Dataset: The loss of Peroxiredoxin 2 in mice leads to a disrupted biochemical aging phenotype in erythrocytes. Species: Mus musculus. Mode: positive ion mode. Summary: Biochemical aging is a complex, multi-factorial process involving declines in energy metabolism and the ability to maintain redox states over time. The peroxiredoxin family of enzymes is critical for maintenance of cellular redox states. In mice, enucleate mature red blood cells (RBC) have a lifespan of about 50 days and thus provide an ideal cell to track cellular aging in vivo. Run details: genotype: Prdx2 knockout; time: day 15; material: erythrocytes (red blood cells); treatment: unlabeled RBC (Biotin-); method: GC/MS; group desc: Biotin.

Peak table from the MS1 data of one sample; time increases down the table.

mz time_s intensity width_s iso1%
298.7 864 1.1e5 1 -
190.2 865 6.5e4 2 -
220.4 865 6.3e4 1 -
95.7 865 2.1e5 3 -
146.5 865 1.5e5 1 -
204.8 866 1.1e5 2 -
326.1 866 1.0e5 6 -
76.0 866 7.0e4 3 -
280.0 866 7.6e4 4 -
430.1 866 1.1e5 3 -
249.0 866 8.3e4 2 -
135.3 866 7.7e4 2 -
115.2 866 7.2e4 3 -
401.1 866 6.6e4 2 -
205.8 867 2.6e5 1 -
96.8 867 7.7e4 6 -
315.2 867 8.1e4 1 -
105.1 867 6.1e4 2 -
314.0 867 6.9e4 2 -
128.7 867 6.3e4 2 -
118.9 868 8.7e4 2 -
356.2 868 8.0e4 3 -
324.4 868 7.3e4 5 -
129.1 868 1.1e5 2 -
268.1 868 7.6e4 8 -
325.8 868 6.5e4 4 -
194.1 868 7.6e4 1 -
134.7 868 6.7e4 2 -
165.2 868 6.3e4 3 -
251.1 869 9.7e4 1 28
339.1 869 8.7e4 1 -
71.9 869 8.0e4 2 -
298.8 869 7.8e4 3 -
249.3 869 7.0e4 3 -
81.3 869 6.5e4 3 -
325.0 869 2.0e5 5 -
192.1 869 1.3e5 3 -
190.1 869 8.8e4 3 -
119.1 869 7.4e4 8 -
279.0 869 6.1e4 2 -
